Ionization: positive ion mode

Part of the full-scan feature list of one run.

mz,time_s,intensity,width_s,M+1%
100.961,4,2.0e0,4,-
112.955,5,1.3e1,5,-
155.001,6,6.1e0,4,-
125.965,6,3.0e0,3,-
112.961,8,1.3e1,4,-
139.029,8,5.0e0,5,-
163.946,9,8.1e0,6,-
145.929,9,2.4e1,5,-
143.960,10,2.5e1,4,-
143.956,11,1.8e1,6,-
111.023,11,8.1e0,5,-
140.961,11,6.1e0,7,-
338.846,11,3.0e0,4,-
157.029,11,3.0e0,5,-
129.946,12,6.1e0,3,-
158.006,13,1.1e1,5,-
186.955,14,4.0e1,5,-
236.937,14,1.0e1,6,-
100.928,14,3.0e0,3,-
303.886,15,1.1e1,5,-
195.914,16,6.1e0,3,-
262.864,17,7.1e0,4,-
128.950,17,3.4e1,5,-
139.972,17,1.4e1,6,-
102.015,17,8.1e0,2,-
100.506,17,6.0e0,7,-
391.281,17,4.1e0,5,-
241.879,18,1.0e1,3,-
107.951,18,1.0e1,3,-
153.942,19,3.0e0,6,-
258.886,19,1.3e1,5,-
243.897,20,3.0e0,4,-
102.091,21,3.0e0,5,-
115.965,21,6.1e0,5,-
154.971,21,5.8e0,4,-
107.946,21,4.1e0,3,-
145.932,22,3.1e1,7,-
117.932,22,1.8e1,6,-
163.101,22,7.1e0,5,-
171.151,22,4.1e0,4,-
111.027,22,7.1e0,3,-
139.018,22,5.1e0,3,-
186.957,23,3.3e1,8,-
117.936,24,1.6e1,8,-
125.965,24,4.1e0,2,-
100.507,24,4.1e0,3,-
124.953,24,4.1e0,4,-
143.959,25,2.9e1,13,-
106.996,25,5.1e0,4,-
116.976,25,2.0e0,6,-
126.957,25,4.1e0,4,-
137.964,26,5.1e0,5,-
114.966,27,9.1e0,5,-
193.932,27,5.1e0,3,-
195.920,27,5.1e0,5,-
111.026,28,6.1e0,5,-
140.999,28,6.0e0,5,-
146.931,28,3.0e0,3,-
116.976,28,2.0e0,6,-
142.967,31,1.6e1,4,-
159.966,31,1.1e1,5,-
143.961,32,2.7e1,7,-
102.013,32,9.1e0,4,-
163.095,32,4.1e0,4,-
156.964,33,8.1e0,7,-
112.963,34,8.1e0,4,-
115.964,34,5.5e0,6,-
114.966,34,1.1e1,4,-
145.929,35,3.1e1,4,-
100.929,35,3.0e0,6,-
115.969,36,5.1e0,5,-
149.049,36,4.1e0,6,-
408.810,36,3.0e0,4,-
117.937,36,2.0e1,8,-
112.958,36,9.1e0,5,-
236.936,36,8.1e0,4,-
102.013,36,8.1e0,3,-
111.022,37,5.3e0,6,-
154.961,37,4.1e0,5,-
156.976,37,1.1e1,3,-
118.942,37,8.6e0,10,-
142.962,38,1.5e1,6,-
146.165,41,3.7e1,5,-
272.937,42,2.5e1,3,-
232.925,42,1.8e1,4,-
555.862,42,3.8e1,3,-
133.002,42,3.6e1,3,-
482.858,42,1.9e1,3,-
110.772,42,1.4e1,3,-
354.936,42,1.3e1,3,-
123.042,43,3.3e1,4,-
327.902,43,2.9e1,3,-
130.018,43,2.6e1,4,-
153.033,43,2.2e1,4,-
785.812,43,2.1e1,3,-
470.911,43,1.6e1,3,-
840.829,43,1.6e1,3,-
441.874,43,3.8e1,4,-
156.019,43,2.7e1,3,-
702.773,43,2.5e1,4,-
